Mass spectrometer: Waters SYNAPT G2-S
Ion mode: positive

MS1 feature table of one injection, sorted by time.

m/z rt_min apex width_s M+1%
754.475 15.29 4.2e3 18 -
618.564 15.29 4.0e3 35 -
842.555 15.29 3.7e3 48 -
763.583 15.29 2.9e3 30 -
798.586 15.29 2.2e3 26 -
705.129 15.35 1.1e4 13 61
266.998 15.35 9.4e3 21 -
830.504 15.35 7.1e3 46 -
489.053 15.35 6.7e3 18 -
441.296 15.35 6.0e3 30 -
400.983 15.35 6.0e3 18 -
785.504 15.35 4.5e3 73 -
818.609 15.35 3.6e3 21 -
457.270 15.35 3.0e3 16 -
285.334 15.35 2.7e3 120 -
790.532 15.44 1.0e4 21 -
840.567 15.44 9.7e3 43 -
769.554 15.44 9.3e3 51 -
706.532 15.44 6.9e3 30 -
827.552 15.44 6.7e3 16 -
785.448 15.44 5.8e3 39 -
773.583 15.44 5.4e3 60 -
619.467 15.44 3.1e3 21 -
742.476 15.44 2.0e3 16 -
463.218 15.50 1.1e4 12 -
619.281 15.50 1.1e4 21 -
363.287 15.50 1.0e4 30 26
485.201 15.50 9.4e3 18 -
759.432 15.50 9.3e3 25 38
701.555 15.50 8.1e3 25 -
465.234 15.50 6.5e3 16 -
806.492 15.50 5.7e3 18 -
230.247 15.50 4.8e3 111 -
838.497 15.50 4.5e3 12 -
587.293 15.50 4.3e3 21 -
641.268 15.50 4.1e3 16 -
725.552 15.56 7.4e3 26 -
441.237 15.56 6.5e3 21 -
317.062 15.56 6.2e3 26 -
723.535 15.56 4.9e3 16 -
784.495 15.56 4.8e3 60 -
719.458 15.56 4.6e3 12 38
763.461 15.56 4.5e3 16 -
840.500 15.56 3.9e3 42 -
810.537 15.56 3.1e3 16 -
433.231 15.56 2.4e3 17 -
600.503 15.56 2.4e3 17 -
667.313 15.56 2.3e3 17 -
387.287 15.56 1.9e3 26 -
480.270 15.64 9.3e3 17 -
546.351 15.64 8.3e3 25 -
155.011 15.64 8.1e3 25 -
520.264 15.64 7.9e3 14 -
287.236 15.64 7.7e3 26 -
784.510 15.64 6.5e3 90 -
393.238 15.64 6.1e3 21 -
421.269 15.64 5.4e3 17 -
562.324 15.64 4.9e3 17 -
335.073 15.64 4.7e3 21 -
327.288 15.64 4.2e3 21 -
464.385 15.64 3.7e3 21 -
735.436 15.64 2.7e3 16 -
124.087 15.64 2.7e3 26 -
627.288 15.64 2.6e3 17 -
265.252 15.64 2.3e3 17 -
459.246 15.64 2.1e3 17 -
106.050 15.71 8.6e3 17 -
645.331 15.71 7.0e3 17 -
592.261 15.71 4.2e3 17 -
230.889 15.79 4.6e3 38 -
770.375 15.94 1.1e4 17 -
848.356 15.94 9.6e3 26 -
791.933 15.94 9.3e3 21 -
827.795 15.94 8.4e3 17 -
814.521 15.94 8.3e3 30 -
809.045 15.94 8.1e3 29 -
813.000 15.94 6.9e3 21 -
827.614 15.94 6.4e3 21 -
839.405 15.94 5.6e3 17 -
841.412 15.94 4.1e3 21 -
799.614 15.94 3.9e3 21 -
808.894 16.00 1.1e4 21 -
113.964 16.00 9.8e3 30 -
826.791 16.00 8.8e3 16 -
808.988 16.00 6.9e3 21 -
770.410 16.00 6.2e3 26 -
814.067 16.00 6.0e3 17 -
763.187 16.00 5.7e3 43 -
799.518 16.00 5.7e3 21 -
763.239 16.00 5.5e3 21 -
762.373 16.00 5.5e3 21 -
827.704 16.00 5.4e3 21 -
805.132 16.00 5.4e3 17 -
841.554 16.00 5.1e3 12 -
791.802 16.00 4.8e3 21 -
810.493 16.00 4.5e3 26 -
760.887 16.00 4.2e3 21 -
835.077 16.00 3.7e3 29 -
827.579 16.06 9.5e3 21 -
848.508 16.06 6.4e3 21 -
839.547 16.06 6.3e3 38 -
839.447 16.06 6.2e3 17 -
838.555 16.06 6.2e3 26 -
799.383 16.06 3.6e3 30 -
829.186 16.06 3.6e3 25 -
839.254 16.06 3.3e3 30 -
246.862 16.06 3.1e3 33 -
462.265 16.20 2.2e3 20 -
195.912 16.20 1.8e3 17 -
301.074 16.28 2.9e3 37 -
201.887 16.28 1.4e3 17 -
218.866 16.28 1.2e3 13 -
518.320 16.34 2.1e3 45 -
262.858 16.34 1.3e3 37 -
275.889 16.34 9.7e2 32 -
317.819 16.34 9.1e2 32 -
285.880 16.42 8.8e2 51 -
373.815 16.42 5.8e2 28 -
307.860 16.48 3.9e3 92 26
295.836 16.48 1.6e3 36 -
339.831 16.48 1.1e3 45 -
419.774 16.48 8.1e2 40 -
347.851 16.48 6.8e2 53 -
282.905 16.48 5.0e2 20 -
384.805 16.48 4.1e2 76 -
398.835 16.48 3.6e2 28 -
435.746 16.48 3.3e2 51 -
355.807 16.48 3.1e2 35 -
367.830 16.54 1.2e3 64 -
337.861 16.54 8.2e2 43 -
234.864 16.54 7.1e2 20 -
379.788 16.54 6.7e2 48 -
837.566 16.54 6.5e2 33 -
269.911 16.54 5.0e2 32 -
441.764 16.54 4.1e2 40 -
319.821 16.54 3.9e2 32 -
305.864 16.54 3.8e2 63 -
483.715 16.54 3.7e2 28 -
334.823 16.62 1.0e3 40 -
369.834 16.62 9.8e2 40 -
348.886 16.62 9.8e2 43 -
424.791 16.62 7.1e2 87 -
412.768 16.62 6.8e2 59 -
412.796 16.62 5.8e2 80 -
407.790 16.62 5.8e2 33 -
492.775 16.62 5.3e2 63 -
447.811 16.62 5.2e2 68 -
480.782 16.62 4.9e2 36 -
464.774 16.62 4.3e2 48 -
263.870 16.62 4.2e2 31 -
480.945 16.62 3.6e2 56 -
239.875 16.62 3.4e2 32 -
356.807 16.62 2.8e2 31 -
392.814 16.67 1.6e3 48 -
331.843 16.67 7.0e2 53 -
454.787 16.67 5.3e2 43 -
401.807 16.67 5.1e2 64 -
434.780 16.67 4.9e2 40 -
457.770 16.67 4.1e2 35 -
613.157 16.67 3.9e2 71 -
404.804 16.67 3.9e2 44 -
365.829 16.67 3.8e2 20 -
484.114 16.67 3.7e2 68 -
409.819 16.67 3.4e2 28 -
524.751 16.67 3.3e2 31 -
546.728 16.67 2.6e2 16 -
279.864 16.75 2.1e3 69 -
402.808 16.75 1.5e3 48 -
339.834 16.75 1.3e3 120 -
412.761 16.75 8.7e2 36 -
324.832 16.75 7.9e2 91 -
486.764 16.75 5.6e2 33 -
367.821 16.75 5.5e2 35 -
469.790 16.75 5.2e2 36 -
395.798 16.75 5.2e2 33 -
439.795 16.75 4.9e2 112 -
405.847 16.75 4.8e2 31 -
418.767 16.75 4.7e2 53 -
447.773 16.75 4.5e2 48 -
397.831 16.75 4.2e2 84 -
414.766 16.75 3.7e2 51 -
356.801 16.75 3.7e2 64 -
389.807 16.75 3.6e2 59 -
427.793 16.75 2.8e2 31 -
445.799 16.75 2.6e2 28 -
317.852 16.81 2.1e3 135 -
518.314 16.81 1.1e3 48 -
396.791 16.81 1.1e3 71 41
363.861 16.81 7.2e2 49 -
379.822 16.81 7.1e2 143 -
393.824 16.81 5.0e2 49 -
336.862 16.81 4.9e2 59 -
462.779 16.81 4.8e2 56 -
552.743 16.81 4.7e2 72 -
542.319 16.81 4.1e2 61 -
424.783 16.81 4.0e2 28 -
471.790 16.81 3.4e2 44 -
441.797 16.81 3.4e2 63 -
554.743 16.81 3.4e2 53 -
489.734 16.81 2.9e2 31 -
432.803 16.81 2.5e2 28 -
411.757 16.89 8.2e2 72 -
355.802 16.89 5.2e2 125 -
345.822 16.89 4.0e2 31 -
467.787 16.89 2.8e2 41 -
325.835 16.95 6.4e2 72 -
309.865 16.95 6.3e2 64 -
484.758 16.95 6.0e2 20 -
470.793 16.95 6.0e2 68 -
234.862 16.95 4.8e2 28 -
415.800 16.95 4.5e2 36 -
414.268 17.00 7.2e2 71 -
401.800 17.00 5.9e2 44 -
429.239 17.00 5.1e2 97 -
407.827 17.00 5.0e2 28 -
484.763 17.00 4.8e2 56 -
474.773 17.00 4.7e2 76 -
381.816 17.00 4.2e2 64 -
466.748 17.00 3.6e2 31 -
441.754 17.00 3.1e2 48 -
375.841 17.00 2.9e2 16 -
481.755 17.00 2.9e2 28 -
517.763 17.00 2.7e2 56 -
547.728 17.00 2.5e2 48 -
529.763 17.00 2.3e2 40 -
369.831 17.08 1.1e3 123 -
392.819 17.08 1.1e3 25 -
357.842 17.08 9.4e2 71 -
367.825 17.08 8.8e2 51 -
418.775 17.08 6.6e2 68 -
347.847 17.08 5.2e2 87 -
483.792 17.08 5.0e2 40 -
664.161 17.08 4.5e2 20 -
397.791 17.08 4.1e2 40 -
341.840 17.08 4.0e2 64 -
560.265 17.08 3.7e2 23 -
401.770 17.08 3.3e2 44 -
590.319 17.08 2.4e2 36 -
508.101 17.08 2.1e2 33 -
399.803 17.14 8.2e2 104 -
365.102 17.14 7.0e2 25 -
419.779 17.14 6.3e2 33 -
368.832 17.14 4.8e2 105 -
531.759 17.14 3.8e2 36 -
367.798 17.14 3.1e2 100 -
375.805 17.14 3.1e2 28 -
471.765 17.14 3.0e2 36 -
461.776 17.14 2.8e2 28 -
473.835 17.14 2.4e2 20 -
359.800 17.14 2.4e2 20 -
311.836 17.22 5.7e2 136 -
375.849 17.22 4.8e2 174 -
462.773 17.22 4.7e2 69 -
418.874 17.22 2.7e2 33 -
301.846 17.28 8.9e2 167 -
407.812 17.28 6.0e2 40 -
348.883 17.28 4.6e2 48 -
357.810 17.28 4.2e2 51 -
518.327 17.28 4.0e2 31 -
448.773 17.28 4.0e2 61 -
391.812 17.28 3.9e2 51 -
341.832 17.28 3.5e2 36 -
369.822 17.36 5.2e2 20 -
453.776 17.36 3.8e2 44 -
576.234 17.36 3.2e2 52 -
414.274 17.36 3.1e2 41 -
262.922 17.36 2.5e2 40 -
406.797 17.36 2.1e2 67 -
534.288 17.36 1.9e2 28 -
350.890 17.41 5.6e2 59 -
434.784 17.41 4.4e2 72 -
402.775 17.41 3.6e2 64 -
269.875 17.41 3.3e2 51 -
386.796 17.41 3.2e2 48 -
460.801 17.41 2.8e2 33 -
393.814 17.41 2.3e2 36 -
354.867 17.41 2.3e2 100 -
413.776 17.41 2.0e2 20 -
361.820 17.47 6.3e2 20 -
412.759 17.47 6.1e2 36 -
389.813 17.47 5.5e2 95 -
347.814 17.47 4.5e2 43 -
467.797 17.47 3.8e2 48 -
417.780 17.47 3.7e2 48 -
370.051 17.47 3.0e2 61 -
465.816 17.47 2.8e2 33 -
280.868 17.47 2.5e2 48 -
489.766 17.47 2.2e2 28 -
399.797 17.55 9.9e2 25 -
556.682 17.55 3.0e2 25 -
524.747 17.55 2.7e2 44 -
469.757 17.55 2.2e2 28 -
497.749 17.55 1.8e2 36 -
470.798 17.61 7.8e2 16 -
348.886 17.61 5.8e2 36 -
464.781 17.61 4.6e2 68 -
391.816 17.61 4.4e2 28 -
479.749 17.61 4.2e2 36 -
262.864 17.61 4.1e2 40 -
371.831 17.61 3.4e2 97 -
439.819 17.61 2.4e2 28 -
496.338 17.68 4.6e2 16 -
464.744 17.68 3.4e2 84 -
462.268 17.68 3.3e2 164 -
427.769 17.68 3.2e2 44 -
496.713 17.68 2.2e2 36 -
401.801 17.74 7.3e2 20 -
396.794 17.74 6.3e2 28 -
409.813 17.74 4.5e2 108 -
314.877 17.74 3.5e2 123 -
305.867 17.74 3.4e2 72 -
438.826 17.74 3.3e2 39 -
418.768 17.74 3.1e2 41 -
413.790 17.74 3.0e2 41 -
421.819 17.74 2.7e2 24 -
457.796 17.74 2.4e2 33 -
415.798 17.74 2.0e2 39 -
396.785 17.82 5.2e2 28 -
393.823 17.82 2.8e2 41 -
481.748 17.82 2.2e2 41 -
523.766 17.82 2.2e2 28 -
285.879 17.88 6.1e2 48 -
552.748 17.88 4.3e2 52 -
391.809 17.88 4.1e2 69 -
364.821 17.88 3.6e2 95 -
538.273 17.88 3.5e2 61 -
501.761 17.88 3.5e2 87 -
419.785 17.88 3.4e2 24 -
342.833 17.88 2.3e2 51 -
421.777 17.88 2.0e2 28 -
329.845 17.93 1.1e3 276 -
367.838 17.93 6.3e2 108 -
447.807 17.93 5.3e2 84 -
340.841 17.93 4.8e2 88 -
402.812 17.93 4.3e2 20 -
318.862 17.93 4.0e2 36 -
408.786 17.93 3.7e2 75 -
310.869 17.93 3.2e2 56 -
387.838 17.93 3.2e2 48 -
353.830 17.93 3.2e2 20 -
234.865 17.93 3.1e2 36 -
439.788 17.93 3.1e2 35 -
355.073 17.93 3.0e2 56 -
546.727 17.93 2.4e2 72 -
435.790 17.93 2.4e2 36 -
434.743 17.93 2.3e2 44 -
323.828 17.93 2.0e2 59 -
450.016 17.93 2.0e2 51 -
686.149 17.93 1.7e2 20 -
357.845 18.01 6.8e2 36 -
330.847 18.01 5.5e2 67 -
397.792 18.01 5.2e2 28 -
408.796 18.01 4.5e2 23 -
328.877 18.01 4.1e2 24 -
381.820 18.01 4.1e2 33 -
508.103 18.01 3.8e2 31 -
295.838 18.01 3.8e2 39 -
394.790 18.01 3.8e2 143 -
352.829 18.01 3.6e2 39 -
382.832 18.01 3.4e2 33 -
289.855 18.01 3.1e2 39 -
308.869 18.07 3.9e2 31 -
308.859 18.07 3.8e2 75 -
304.892 18.07 3.5e2 84 -
479.741 18.07 3.2e2 31 -
369.837 18.15 6.0e2 36 -
434.776 18.15 4.3e2 108 -
296.904 18.15 3.7e2 88 -
507.745 18.15 3.3e2 28 -
484.115 18.15 3.1e2 136 -
321.877 18.15 2.7e2 20 -
432.776 18.21 3.6e2 123 -
430.912 18.21 3.5e2 159 -
400.807 18.21 3.3e2 69 -
275.889 18.21 2.8e2 56 -
323.834 18.21 2.7e2 31 -
361.826 18.21 2.6e2 59 -
269.912 18.29 4.7e2 48 -
334.817 18.29 4.5e2 31 -
484.763 18.29 3.3e2 52 -
552.757 18.34 4.4e2 84 -
426.788 18.34 2.5e2 43 -
454.785 18.34 2.5e2 56 -
419.776 18.40 6.2e2 63 -
497.111 18.40 4.0e2 77 -
496.335 18.40 3.1e2 36 -
412.803 18.40 2.4e2 59 -
279.868 18.48 1.0e3 23 -
461.769 18.48 3.7e2 44 -
395.791 18.48 3.4e2 36 -
414.766 18.48 3.3e2 48 -
524.747 18.48 3.3e2 103 -
389.805 18.48 2.9e2 60 -
316.868 18.48 2.7e2 67 -
369.799 18.48 2.4e2 20 -
391.777 18.48 2.4e2 23 -
302.816 18.48 2.2e2 24 -
369.827 18.53 8.4e2 41 -
475.805 18.53 3.3e2 36 -
480.946 18.53 2.6e2 20 -
